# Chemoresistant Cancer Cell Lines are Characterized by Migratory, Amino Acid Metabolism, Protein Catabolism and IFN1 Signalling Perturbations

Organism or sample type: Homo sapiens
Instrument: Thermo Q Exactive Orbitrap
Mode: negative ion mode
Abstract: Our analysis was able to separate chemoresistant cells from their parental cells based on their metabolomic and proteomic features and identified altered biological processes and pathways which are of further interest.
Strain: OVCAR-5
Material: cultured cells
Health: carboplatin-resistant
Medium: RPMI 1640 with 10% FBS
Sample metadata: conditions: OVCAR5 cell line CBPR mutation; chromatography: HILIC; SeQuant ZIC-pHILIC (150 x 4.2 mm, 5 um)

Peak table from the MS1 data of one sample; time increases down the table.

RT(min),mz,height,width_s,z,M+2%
10.06,115.0201,1.6e6,21,-,-
10.06,639.3777,1.1e6,15,-,-
10.06,89.0022,7.3e5,17,-,-
10.06,89.0107,7.1e5,15,-,-
10.06,587.2014,4.5e5,22,-,-
10.08,368.7835,1.2e6,26,-,-
10.08,284.9400,1.1e6,19,-,-
10.08,87.0085,9.8e5,21,-,-
10.08,103.0398,9.7e5,12,-,-
10.08,286.9379,7.0e5,9,-,-
10.08,511.7715,4.0e5,6,-,-
10.08,301.7668,3.8e5,7,-,-
10.09,179.9550,1.9e6,21,-,-
10.09,219.0775,5.3e5,10,-,-
10.09,188.9201,4.8e5,15,-,-
10.11,420.8406,2.5e6,15,-,-
10.11,455.7181,6.0e5,28,-,-
10.11,187.0134,4.6e5,13,-,-
10.11,270.8853,4.2e5,7,-,-
10.12,322.0405,1.2e6,11,-,-
10.12,333.9066,1.1e6,15,-,-
10.12,350.8180,8.6e5,24,-,-
10.12,254.9506,5.2e5,7,-,-
10.12,221.9467,3.8e5,22,-,-
10.14,268.8876,1.6e6,26,-,-
10.14,218.0667,1.2e6,24,-,-
10.14,252.9522,6.9e5,37,-,-
10.14,89.0362,6.7e5,8,-,-
10.14,168.9564,5.8e5,20,-,-
10.14,91.0310,4.7e5,25,-,-
10.14,370.7814,4.2e5,26,-,-
10.15,89.0468,6.6e5,13,-,-
10.17,199.1335,5.0e5,7,-,-
10.18,188.0608,1.6e6,7,-,-
10.18,217.0825,7.0e5,11,-,-
10.18,191.0306,6.3e5,10,-,-
10.18,318.7239,6.0e5,9,-,-
10.18,321.0445,3.8e5,12,-,-
10.20,318.9159,7.6e5,6,-,-
10.21,91.0398,2.3e6,8,-,-
10.21,116.0713,5.2e5,10,-,-
10.23,128.0139,1.7e6,6,-,-
10.23,127.3053,8.4e5,6,-,-
10.23,316.9179,4.3e5,11,-,-
10.24,128.0103,9.7e5,15,-,-
10.24,225.0064,8.2e5,8,-,-
10.24,648.3637,7.0e5,25,-,-
10.24,185.1056,5.4e5,8,-,-
10.24,278.8891,3.9e5,5,-,-
10.24,452.3316,3.8e5,5,-,-
10.26,187.0971,4.9e5,33,-,-
10.26,159.8864,4.5e5,10,-,-
10.28,450.0854,6.3e5,17,-,-
10.28,365.7308,6.2e5,9,-,-
10.28,280.7952,3.0e5,5,-,-
10.29,127.9984,1.3e6,8,-,-
10.29,452.0827,5.4e5,6,-,-
10.31,806.5384,9.2e5,36,-,-
10.31,320.0434,8.0e5,15,-,-
10.31,354.2029,5.0e5,18,-,-
10.32,807.5400,7.9e5,15,-,-
10.32,416.8974,5.9e5,6,-,-
10.34,128.0705,1.1e6,7,-,-
10.34,581.3739,9.9e5,46,-,-
10.34,218.9660,4.8e5,9,-,-
10.35,298.8982,1.4e6,22,-,-
10.35,128.7700,7.7e5,23,-,-
10.35,127.3061,7.1e5,12,-,-
10.37,127.9978,1.7e6,13,-,-
10.37,317.8668,1.0e6,19,-,-
10.37,387.8309,8.8e5,22,-,-
10.37,293.1756,4.5e5,15,-,-
10.38,128.0122,1.7e6,9,-,-
10.38,150.0168,1.6e6,60,-,-
10.38,492.7307,6.9e5,30,-,-
10.38,199.1336,5.5e5,13,-,-
10.38,318.7240,5.1e5,4,-,-
10.40,209.9655,1.4e6,28,-,-
10.40,409.7922,1.3e6,14,-,-
10.40,216.9673,1.1e6,14,-,-
10.40,204.8378,9.5e5,104,-,-
10.40,407.9316,9.2e5,15,-,-
10.40,448.0332,8.7e5,15,-,-
10.40,212.0173,8.1e5,21,-,-
10.40,317.0438,6.7e5,5,-,-
10.40,287.7978,5.0e5,15,-,-
10.40,301.7666,4.3e5,10,-,-
10.40,92.0673,3.8e5,46,-,-
10.41,470.0227,1.2e6,23,-,-
10.41,409.9302,8.5e5,21,-,-
10.41,292.7498,7.3e5,12,-,-
10.41,385.8320,5.2e5,16,-,-
10.43,134.0489,1.5e6,14,-,-
10.43,472.0208,5.4e5,31,-,-
10.44,296.8999,1.6e6,22,-,-
10.44,494.7290,1.6e6,12,-,-
10.44,228.9343,1.4e6,27,-,-
10.44,496.7268,1.1e6,28,-,-
10.44,430.0837,8.5e5,35,-,-
10.46,128.0575,2.1e6,16,-,-
